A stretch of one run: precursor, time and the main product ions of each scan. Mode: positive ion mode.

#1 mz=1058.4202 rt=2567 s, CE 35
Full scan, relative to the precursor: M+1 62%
533.5452	38
573.5723	23
701.5042	23
721.3964	27
747.4019	23
809.6848	68
830.4050	34
850.0654	67
928.1997	63
935.5214	26
986.2393	40
999.9720	20
1015.2927	21
1041.7330	100

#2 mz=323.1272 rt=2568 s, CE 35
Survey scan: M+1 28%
133.0461	3
136.9679	23
161.0033	97
199.0367	37
231.1580	3
259.1678	14
263.1646	11
291.1495	100
292.1743	7
295.2162	28
305.2263	4
308.1469	11

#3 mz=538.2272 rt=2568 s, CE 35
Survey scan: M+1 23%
311.2712	48
323.2119	52
340.9934	32
343.2725	32
432.2171	30
435.3649	34
441.3270	39
459.2466	42
490.2930	31
503.0735	47
504.9982	100
522.1837	53
525.3129	31
531.1489	34

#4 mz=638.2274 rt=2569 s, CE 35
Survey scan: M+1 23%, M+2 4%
211.0921	100
223.1491	4
231.0726	4
249.1068	6
315.3068	7
319.1447	31
393.1061	5
405.1434	13
423.1395	12
441.1176	29
458.1769	9
459.1044	29
476.2249	6
619.2814	17

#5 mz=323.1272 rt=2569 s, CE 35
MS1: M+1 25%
105.0854	2
132.9796	3
137.0064	23
160.9865	100
199.1171	36
231.1131	3
259.0868	14
263.2659	13
291.1250	95
292.1654	7
295.1012	26
305.1568	2
308.1664	10

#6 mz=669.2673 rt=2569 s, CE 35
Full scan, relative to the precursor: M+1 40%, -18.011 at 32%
367.1152	8
379.3557	4
397.2294	7
483.0671	3
501.2114	3
515.2105	6
533.3468	31
545.3292	3
619.6786	3
621.4848	4
633.4309	9
639.2271	8
650.8898	4
651.5053	100

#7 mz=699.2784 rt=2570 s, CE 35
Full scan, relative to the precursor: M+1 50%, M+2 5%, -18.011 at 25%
533.3205	2
664.5567	2
669.3748	8
670.3079	5
681.3732	100
682.4776	74

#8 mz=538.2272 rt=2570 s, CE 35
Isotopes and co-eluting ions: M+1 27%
311.2289	52
323.2061	94
339.8586	20
341.1940	37
351.8834	34
412.3526	19
432.1444	43
498.3754	23
502.9922	25
504.8387	100
508.2985	20
511.2578	43
522.2144	52
523.2038	24

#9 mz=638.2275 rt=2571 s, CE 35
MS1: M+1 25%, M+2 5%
209.0804	4
211.0418	100
249.1462	4
301.1964	5
319.1891	41
392.9482	8
405.1079	15
423.1667	17
440.9958	40
458.3813	10
459.1506	35
476.1783	7
619.1931	8
620.3989	4

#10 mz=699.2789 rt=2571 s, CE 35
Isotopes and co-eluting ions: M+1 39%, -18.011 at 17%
533.2751	3
545.3102	2
651.5240	2
669.4069	5
670.5005	4
681.3908	100
682.4135	85

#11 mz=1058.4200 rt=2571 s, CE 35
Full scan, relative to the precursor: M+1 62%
359.4072	28
504.3942	53
553.5120	20
652.1605	24
670.0096	71
720.6998	19
740.2002	33
744.8009	49
887.6786	100
898.2592	82
935.2366	62
995.9001	26
1016.7528	90
1037.7455	41

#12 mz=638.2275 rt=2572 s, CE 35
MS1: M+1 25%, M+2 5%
211.0498	100
212.1146	5
231.0500	6
301.1151	19
319.1437	40
392.9954	5
405.1426	15
422.4368	5
423.1200	15
440.9841	38
458.4105	8
459.0283	41
476.0029	8
621.3548	11

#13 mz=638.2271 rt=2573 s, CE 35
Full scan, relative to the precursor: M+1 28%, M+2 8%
211.0542	100
231.1273	4
248.9754	4
301.1205	15
319.1262	34
392.9797	5
405.2017	12
410.7824	3
422.9885	16
440.9995	39
458.4650	9
459.0778	35
476.0051	6
621.4156	6

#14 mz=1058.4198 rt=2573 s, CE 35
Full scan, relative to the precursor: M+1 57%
387.2989	39
397.2500	15
770.5712	24
785.2714	29
837.8801	15
853.1609	29
874.7357	21
879.2395	39
897.5470	29
927.6453	11
931.4089	13
952.3568	40
995.7731	35
1042.1013	100

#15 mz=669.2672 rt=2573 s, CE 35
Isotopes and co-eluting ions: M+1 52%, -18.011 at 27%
367.2928	5
397.0545	10
398.2009	4
533.3007	25
534.4226	20
545.3871	5
621.3874	5
622.4348	7
633.3345	7
634.4344	8
639.4747	6
640.4262	6
651.3966	93
652.4688	100

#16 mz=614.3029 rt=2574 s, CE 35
365.2239	16
407.2614	31
451.3811	19
452.3094	11
487.7026	10
539.1158	15
541.0605	7
549.2064	18
569.2554	97
570.3393	100
579.0627	11
586.5200	8
595.3829	13
596.3084	33

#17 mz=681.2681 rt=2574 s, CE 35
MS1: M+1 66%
379.3146	10
397.0651	4
483.3394	4
495.2993	4
501.4122	19
513.2819	13
527.3426	10
539.3597	5
544.3136	4
611.3875	28
644.8301	5
645.4776	4
651.4882	22
663.3415	100

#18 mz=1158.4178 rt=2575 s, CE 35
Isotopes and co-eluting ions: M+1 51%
397.2083	8
664.3681	37
691.2894	13
981.1173	100
1110.8174	27
1113.0778	68
1114.8301	27

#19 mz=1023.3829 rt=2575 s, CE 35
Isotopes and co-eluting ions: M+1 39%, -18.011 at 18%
502.1495	57
568.0752	27
679.2634	33
681.0464	49
724.3483	28
739.4688	57
791.6960	54
873.4503	26
891.2592	100
898.6060	77
899.2263	34
945.3053	35
986.7317	57
993.3909	38

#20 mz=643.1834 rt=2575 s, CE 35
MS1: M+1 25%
395.2214	27
437.3468	24
481.2515	81
557.3054	6
599.3255	100

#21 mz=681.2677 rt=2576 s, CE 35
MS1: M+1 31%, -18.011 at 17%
483.4497	5
501.2967	25
508.6528	5
513.2735	18
527.3449	8
539.2436	5
544.3580	12
545.4685	5
593.2641	6
611.2366	42
633.3889	4
645.6006	13
651.3721	34
663.2921	100

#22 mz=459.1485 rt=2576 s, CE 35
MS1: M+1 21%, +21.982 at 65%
183.0266	69
209.1236	43
223.2048	70
269.1810	15
287.2535	54
291.2831	16
301.2735	82
319.1687	100
337.1636	27
397.4346	16
405.1978	17
423.2599	66
440.4383	43
441.1972	93

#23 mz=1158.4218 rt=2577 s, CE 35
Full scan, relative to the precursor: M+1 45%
522.6586	43
595.1226	19
715.4636	10
760.7170	34
811.9333	15
815.7086	48
845.7574	32
982.9781	30
1042.1760	42
1067.5745	31
1139.5990	100
1140.5846	22
1141.7842	33

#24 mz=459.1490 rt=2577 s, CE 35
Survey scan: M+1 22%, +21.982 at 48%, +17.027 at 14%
183.0175	80
209.1163	37
223.1609	91
241.1111	15
269.0880	16
287.1303	50
291.2022	14
301.0931	73
319.1550	63
337.0047	18
405.2312	22
423.2221	57
440.4457	29
441.1444	100

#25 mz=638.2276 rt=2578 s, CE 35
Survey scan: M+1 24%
211.0064	100
212.0138	67
301.1183	16
319.0956	21
320.1973	40
406.2214	18
423.2951	12
424.2009	18
441.0844	18
442.0558	46
458.4679	9
459.2571	25
460.0752	47
621.3156	24

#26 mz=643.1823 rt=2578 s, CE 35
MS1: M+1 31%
395.2236	27
437.2240	24
481.2527	75
557.3369	6
599.2665	100

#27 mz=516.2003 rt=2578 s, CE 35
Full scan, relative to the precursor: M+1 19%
179.1174	7
189.0468	7
203.0172	7
209.1790	16
243.1913	7
284.1326	6
308.2137	6
369.2089	69
387.2328	100
441.3519	61
453.2386	18
497.2261	6
498.2820	20
499.2620	16

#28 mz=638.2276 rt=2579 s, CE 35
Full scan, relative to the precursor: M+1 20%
211.0109	100
212.0150	63
301.1319	8
319.1547	24
320.2301	36
394.0490	6
406.2510	12
423.2026	10
424.0834	16
441.3174	23
442.0755	33
459.1915	29
460.0334	37
621.4183	17

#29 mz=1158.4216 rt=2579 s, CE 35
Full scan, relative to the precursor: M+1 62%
823.1237	8
905.7151	26
925.3564	21
994.8312	38
996.2007	29
1111.3835	100
1115.4453	46
1141.7085	22

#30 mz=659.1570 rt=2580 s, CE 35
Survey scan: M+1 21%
411.1686	5
453.2372	3
497.1752	39
573.3264	5
615.2610	100

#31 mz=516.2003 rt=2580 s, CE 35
178.9895	10
209.1295	25
243.1879	7
266.1628	6
284.2695	6
341.2009	6
369.2042	73
387.1650	100
423.2836	6
441.3271	58
453.2895	16
497.3099	7
498.3024	17
499.2592	12

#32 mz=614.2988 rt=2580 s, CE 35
249.1876	12
329.2925	10
407.3613	10
452.3314	14
539.4954	12
547.8945	100
549.4297	12
569.0817	69
570.3420	60
577.4853	10
578.8571	15
595.4415	25
596.2871	41
597.2850	13

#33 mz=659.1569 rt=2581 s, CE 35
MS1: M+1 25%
411.2141	5
453.1805	4
497.3036	33
573.2452	4
615.2538	100

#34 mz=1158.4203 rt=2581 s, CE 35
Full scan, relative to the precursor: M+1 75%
504.2689	38
552.3602	36
738.3803	44
882.1270	100
1012.9353	36
1072.2119	34

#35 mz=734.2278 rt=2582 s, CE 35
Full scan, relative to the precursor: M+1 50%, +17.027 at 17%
271.0807	6
296.2002	8
314.1630	21
332.2362	28
392.2204	2
410.2687	9
428.2831	4
446.2607	5
464.2865	21
584.4008	6
602.2659	100
688.1883	3

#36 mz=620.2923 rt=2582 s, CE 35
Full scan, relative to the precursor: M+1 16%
201.1765	4
374.1713	20
392.2565	92
487.3057	96
489.2576	4
505.3876	100
507.2795	29
515.2615	7
558.2563	9
576.4576	62
585.4673	5
601.6293	9
602.3837	44
603.4011	88

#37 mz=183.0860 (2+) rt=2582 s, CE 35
68.9926	4
98.9082	3
111.0412	3
123.0119	3
129.0135	13
136.9977	7
141.9638	3
146.9634	56
164.9885	100

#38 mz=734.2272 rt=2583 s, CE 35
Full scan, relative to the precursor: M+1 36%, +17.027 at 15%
271.0763	7
296.1464	6
314.2008	17
332.1827	29
410.2913	8
428.3660	5
446.1533	5
464.2567	21
584.3636	3
602.2918	100
688.3577	4

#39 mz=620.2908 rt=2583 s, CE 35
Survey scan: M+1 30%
229.0924	3
374.2562	17
392.2237	91
487.3220	100
505.3920	94
507.2734	22
515.3919	7
517.3256	3
557.6288	3
558.4976	6
576.3788	48
585.4001	8
602.2244	48
603.3005	84

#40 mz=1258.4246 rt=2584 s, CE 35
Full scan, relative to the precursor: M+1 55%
452.4371	20
754.5394	20
842.1291	28
968.6984	37
1095.4071	100
1096.6533	34

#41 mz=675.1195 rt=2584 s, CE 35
421.2607	30
425.4487	26
427.2330	67
465.1607	100
469.2399	16
495.0238	18
512.8549	66
525.3228	20
588.9867	30
619.9691	18
639.3570	18
643.6034	20
656.4233	81
657.2820	81

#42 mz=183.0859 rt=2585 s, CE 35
68.9452	4
99.0538	3
111.0613	3
129.0695	12
137.0910	5
141.9518	5
146.9680	60
164.9935	100

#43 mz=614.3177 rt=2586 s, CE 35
312.1294	12
437.0626	10
484.8596	11
498.5150	15
541.1122	15
547.9782	100
549.1924	12
550.2888	14
569.4681	19
570.5344	26
578.9633	11
592.4346	8
595.8945	41
596.5377	22

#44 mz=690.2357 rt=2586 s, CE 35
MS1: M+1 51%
252.2344	12
270.1447	100
271.2146	10
288.1792	29
366.2698	6
379.0974	6
384.3005	18
402.3898	21
420.2280	55
531.3714	8
540.2335	39
558.3780	31
671.3331	10
672.4080	14

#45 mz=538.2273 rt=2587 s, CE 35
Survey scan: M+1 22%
193.0841	3
227.1471	4
311.2130	32
323.1473	24
329.1848	5
341.0585	41
358.3126	3
358.9232	19
502.4167	22
503.0757	100

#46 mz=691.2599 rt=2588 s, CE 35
270.1254	99
271.1600	56
288.2373	52
337.1827	16
384.3069	21
420.2273	100
421.1688	50
457.2156	14
540.3839	63
541.2907	29
558.3489	54
672.4554	37
673.3420	22
681.8574	17

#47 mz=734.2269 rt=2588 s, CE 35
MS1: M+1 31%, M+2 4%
271.1785	8
296.1451	9
314.1877	21
315.2164	4
332.1877	32
333.1746	5
410.1678	11
428.2568	8
446.2035	7
464.2474	26
465.3406	5
584.3646	4
602.3058	100
603.3713	34

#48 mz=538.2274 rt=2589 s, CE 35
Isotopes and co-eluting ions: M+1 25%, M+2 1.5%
227.1797	6
279.1733	2
311.2145	25
323.2247	21
329.1709	5
341.1659	30
358.8979	16
473.1119	2
502.9677	100

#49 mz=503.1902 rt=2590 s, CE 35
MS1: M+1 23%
161.0860	9
162.0362	5
175.0418	7
176.0704	5
217.0506	5
292.2691	10
310.9854	14
312.2555	39
323.0950	23
324.2196	100
341.0663	7
342.1868	24
458.2447	4
486.3834	21

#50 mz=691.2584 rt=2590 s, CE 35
270.2007	100
271.1603	25
272.0463	14
288.3000	44
420.3332	81
421.3768	10
522.1813	12
540.2975	35
541.4288	9
558.4323	49
559.5212	11
672.4150	26
673.4993	21
675.2885	11

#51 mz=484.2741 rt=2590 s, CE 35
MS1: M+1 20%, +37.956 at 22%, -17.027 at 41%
287.2654	8
337.2131	16
338.9643	11
353.4100	17
363.2681	9
412.3170	11
434.0594	8
438.4071	13
448.4605	11
463.1361	8
465.8288	70
466.4988	100
467.4106	38
476.1956	13

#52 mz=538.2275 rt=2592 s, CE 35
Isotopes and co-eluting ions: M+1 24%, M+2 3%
227.1367	31
228.1529	9
311.1743	12
312.1093	18
323.1837	11
324.2117	23
341.0887	14
342.1525	22
358.8372	15
359.9653	19
453.3552	7
502.9470	54
504.0674	100
521.3072	12

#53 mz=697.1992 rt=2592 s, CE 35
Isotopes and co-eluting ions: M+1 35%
271.0813	100
313.1922	4
367.2379	3
403.2321	18
415.2233	3
433.1339	36
565.1272	98
679.2863	2

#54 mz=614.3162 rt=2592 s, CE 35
366.3546	33
403.0649	23
407.0541	63
424.7430	65
437.2780	33
438.4120	33
485.3592	37
532.6321	40
547.6271	32
548.6730	29
570.2612	34
578.8749	56
595.4905	58
596.3737	100

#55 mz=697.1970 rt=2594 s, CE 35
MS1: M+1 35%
271.1168	89
272.1968	10
313.1926	3
355.2927	2
367.2101	2
403.1046	18
404.2156	3
433.1302	37
434.2864	8
565.1885	100
566.2418	24

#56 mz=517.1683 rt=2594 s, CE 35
231.1365	100
279.2827	12
311.1607	75
337.1824	59
355.0649	36
369.1816	15
370.2227	11
387.2485	26
388.1348	10
396.1569	17
443.9409	9
473.1816	12
498.3243	18
499.3154	99

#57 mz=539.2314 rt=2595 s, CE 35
227.1046	33
311.3643	12
312.2292	20
323.1728	13
324.1449	10
341.0302	24
342.2081	22
358.9825	12
359.9252	13
453.2974	8
495.3551	7
503.1540	46
504.1443	100
521.2603	29

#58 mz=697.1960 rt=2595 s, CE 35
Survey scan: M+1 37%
271.0957	96
272.1308	9
313.2800	3
403.1897	20
404.2968	4
433.1568	37
434.2023	6
565.1683	100
566.2414	20

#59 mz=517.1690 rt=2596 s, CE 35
231.0830	99
279.1802	13
309.1399	12
311.1917	100
337.1652	70
355.1134	35
369.2679	13
387.0966	24
388.1804	12
396.3812	13
441.3485	16
473.2915	21
498.2835	26
499.2563	80

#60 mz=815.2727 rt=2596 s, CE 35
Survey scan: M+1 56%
271.0841	54
272.0530	26
433.3369	28
573.2925	39
620.4439	28
623.4163	25
666.2693	53
680.5012	43
685.4816	72
741.4124	42
750.8489	100
769.5748	38
796.5740	86
797.4158	78

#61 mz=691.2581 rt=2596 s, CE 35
272.2670	39
534.5347	43
540.2299	41
541.1879	33
560.4644	100
562.5656	36
604.7313	33
622.6424	41
647.8343	69
648.6004	31
656.3690	40
661.3305	51
670.5776	34
674.3720	81

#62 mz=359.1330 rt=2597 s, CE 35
132.0762	6
150.0778	7
217.9863	8
236.1191	10
254.1408	11
272.1145	17
273.1671	7
278.0779	7
296.2227	13
313.1103	16
322.0840	23
323.1636	11
340.1447	100
341.1766	47

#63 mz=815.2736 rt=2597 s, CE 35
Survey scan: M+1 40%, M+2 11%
273.1166	45
519.2442	35
556.6960	23
574.3781	22
652.6478	32
665.2520	58
683.2430	41
750.9585	30
761.2394	64
782.5366	22
796.5597	100
797.4210	79
798.5367	36
800.2017	45

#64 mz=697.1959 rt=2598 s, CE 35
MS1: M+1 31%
271.1317	93
272.0746	61
273.0706	9
313.1799	3
403.1273	13
404.1551	21
405.2914	5
433.1703	20
434.1558	32
435.1877	10
565.4083	45
566.1553	100
567.2299	33
681.3722	3

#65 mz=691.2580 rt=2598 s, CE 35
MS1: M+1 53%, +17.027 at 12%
270.0602	22
362.3666	18
421.4272	43
432.1728	19
493.4220	18
541.9276	26
559.4441	83
603.5052	25
625.4144	23
648.3981	38
658.8374	18
659.4644	17
673.3648	34
674.3580	100

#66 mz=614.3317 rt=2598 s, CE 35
325.2391	20
389.0514	31
424.8583	49
462.3686	19
467.2819	19
485.4489	19
548.6928	27
552.3793	19
570.5787	25
578.0530	20
591.8345	20
595.6324	38
596.2772	100
605.2579	22

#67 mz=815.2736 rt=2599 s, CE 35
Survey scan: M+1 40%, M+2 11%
443.4507	40
456.2167	52
503.2194	62
623.0604	64
654.4483	57
669.4919	46
686.2560	81
703.3212	45
704.4783	41
734.5573	40
768.5521	41
770.4344	50
772.2903	42
798.5718	100

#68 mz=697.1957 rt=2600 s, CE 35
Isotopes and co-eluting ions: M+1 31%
271.1090	74
272.1302	51
273.2005	3
314.1747	3
403.1548	8
404.1885	15
405.2506	2
433.1052	17
434.1339	28
435.1987	4
565.2451	31
566.1772	100
567.2111	16

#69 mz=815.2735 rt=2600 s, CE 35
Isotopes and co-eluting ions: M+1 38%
311.3068	38
529.8513	37
605.3024	52
618.4446	45
637.4019	28
653.2001	48
653.9444	40
655.5428	34
669.3570	36
686.2414	29
714.0947	34
782.6914	36
797.8261	100
799.4119	29

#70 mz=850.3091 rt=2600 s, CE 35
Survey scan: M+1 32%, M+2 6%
309.3206	28
493.2335	26
523.4317	24
548.6774	32
573.3964	39
589.2117	24
687.3312	61
721.3260	33
746.3989	27
762.6812	24
806.1803	40
814.5539	100
831.4379	41
832.3812	32

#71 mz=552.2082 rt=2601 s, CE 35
205.0415	10
211.1080	31
231.1134	29
309.1214	7
311.1719	54
331.1841	52
337.1481	12
355.0469	39
366.9416	7
373.0076	32
430.3104	15
516.3787	38
517.1150	100
534.2388	12

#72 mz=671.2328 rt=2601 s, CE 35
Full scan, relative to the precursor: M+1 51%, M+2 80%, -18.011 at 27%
303.2475	3
332.2372	40
397.3609	3
474.2106	9
494.4402	100
495.4828	22
509.2852	9
652.3837	4
653.4949	4
654.4677	2

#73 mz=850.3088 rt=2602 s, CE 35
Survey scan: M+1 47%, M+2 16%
322.9648	28
346.2888	22
378.7495	21
623.4024	32
687.1779	52
688.4078	27
718.2764	32
721.4396	39
728.6011	23
814.8694	100
825.6902	58
827.5472	65
831.2824	54
832.6358	38

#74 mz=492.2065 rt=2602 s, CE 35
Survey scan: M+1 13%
181.1013	19
205.0649	8
229.1592	5
241.0575	8
277.1225	100
295.1193	8
307.1439	9
325.2745	12
371.1707	21
448.3676	6
455.8470	5
473.1100	8
474.2929	16
482.9412	9

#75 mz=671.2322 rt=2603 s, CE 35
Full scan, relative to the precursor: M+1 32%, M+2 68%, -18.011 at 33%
332.3258	30
333.3680	6
396.3287	2
474.1815	2
494.3674	100
495.4020	21
509.3817	15
576.1180	2
609.7216	6
627.3344	2
652.7209	7
653.4715	6

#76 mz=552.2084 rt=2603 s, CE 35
204.8299	7
211.0459	35
231.1428	29
311.2063	37
324.9122	6
331.1504	34
354.3676	6
355.0518	30
372.9849	14
430.1265	7
516.3729	28
517.1257	100
533.5615	7
534.3040	11

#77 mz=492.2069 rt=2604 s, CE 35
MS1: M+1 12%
181.0967	32
277.1522	100
294.7458	15
306.9542	16
312.6827	7
323.0347	5
325.1664	6
342.9081	5
371.2041	18
449.2079	6
449.8683	8
473.3371	9
474.3510	23
482.9209	15

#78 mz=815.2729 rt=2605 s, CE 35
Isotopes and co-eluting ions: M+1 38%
295.3281	39
325.2422	33
509.4775	29
572.7146	46
607.1337	21
685.2852	22
703.7700	29
731.0787	31
754.8727	79
755.8986	32
771.3756	28
773.6458	37
799.3829	100
803.6171	84

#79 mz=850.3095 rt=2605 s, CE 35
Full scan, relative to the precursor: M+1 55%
309.0428	25
616.4019	28
624.1447	27
652.9012	42
689.3125	35
701.8827	30
721.4336	24
744.6663	36
785.4170	48
807.1827	31
815.0801	100
816.1465	28
832.4921	91
833.4103	30

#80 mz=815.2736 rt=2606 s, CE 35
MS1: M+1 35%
324.1866	74
343.2738	31
473.5231	32
544.2646	59
588.4028	32
609.7635	48
684.3492	74
687.1684	28
772.3326	48
773.5333	31
780.6194	38
794.5324	72
799.4389	100
804.5765	54

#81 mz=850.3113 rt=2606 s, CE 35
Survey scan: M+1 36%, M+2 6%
297.1966	9
325.3141	23
587.6735	9
601.6735	31
623.0912	23
653.0136	11
675.3806	10
764.9784	11
785.2747	17
814.4221	22
815.2083	100
816.2739	17
819.0577	12
831.9581	19

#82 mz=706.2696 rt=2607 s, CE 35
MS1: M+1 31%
419.3887	23
503.3052	21
520.5215	84
521.5417	100
561.3245	21
577.0915	24
613.3481	31
630.7299	38
656.4563	27
661.4598	37
670.6147	28
675.5689	21
687.2894	57
688.5009	83

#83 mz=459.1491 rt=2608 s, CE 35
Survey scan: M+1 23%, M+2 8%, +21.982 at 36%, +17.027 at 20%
183.0981	49
209.0610	37
211.1376	22
223.1742	85
241.1855	13
249.0401	14
269.1876	13
287.1567	44
301.2637	67
319.1430	78
337.2355	23
405.2957	19
423.1248	63
441.3047	100

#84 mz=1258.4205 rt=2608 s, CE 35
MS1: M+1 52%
1081.7288	36
1103.3936	64
1239.8767	100
1240.7571	23

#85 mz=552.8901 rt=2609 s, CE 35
169.8784	6
211.1133	87
230.9879	27
279.2672	6
308.1692	7
311.2196	33
331.2818	11
337.1250	7
354.9689	39
373.1577	17
488.1500	6
516.9454	100
534.3351	14
535.3386	8

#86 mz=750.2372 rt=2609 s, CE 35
269.2827	30
310.9338	28
347.3217	41
382.1375	31
393.2778	37
476.1210	50
551.5302	46
569.4838	73
586.1246	32
588.1920	35
617.3951	31
731.4318	98
732.4500	100
733.2790	55

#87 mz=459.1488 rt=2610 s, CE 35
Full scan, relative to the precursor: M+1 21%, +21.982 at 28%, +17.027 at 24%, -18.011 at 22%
183.0775	64
209.0745	30
210.9894	22
223.1414	79
269.0471	15
287.1500	48
301.0853	57
319.1072	83
337.0422	13
397.0973	14
405.1698	20
423.0949	54
440.4859	20
441.1548	100

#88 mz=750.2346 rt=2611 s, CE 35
439.4979	28
440.2730	58
555.8600	26
569.4278	74
587.4443	50
606.0607	25
617.3551	28
621.2620	29
657.7650	37
702.1767	43
706.3586	52
731.3303	100
732.2740	29
737.9887	43

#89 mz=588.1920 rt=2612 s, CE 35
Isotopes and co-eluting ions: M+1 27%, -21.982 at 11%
211.1608	27
249.0737	80
342.2267	31
405.1938	25
410.7892	25
425.9166	33
441.1948	36
459.1821	49
523.4963	32
527.5711	42
543.2347	39
544.3084	27
569.4000	100
570.3508	64

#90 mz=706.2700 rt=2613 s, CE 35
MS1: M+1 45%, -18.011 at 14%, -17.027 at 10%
447.9576	40
521.6325	26
531.4463	51
543.3161	25
549.2195	30
559.3235	31
577.3304	100
585.6801	31
594.8732	38
638.7502	33
661.6671	66
683.6325	38
687.7774	66
688.5372	41

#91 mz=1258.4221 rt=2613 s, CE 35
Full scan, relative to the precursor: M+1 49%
756.5156	87
858.4717	44
890.6920	47
1241.3497	100

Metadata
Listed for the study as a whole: Petroselinum crispum, blank sample
Mass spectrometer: LTQ-FT (Thermo Fisher Scientific)
This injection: organism: Petroselinum crispum; treatment: cultivation shelf grown; tissue: root; cultivar: Paramount
Dataset: LC-MS analysis of parsley
Accession: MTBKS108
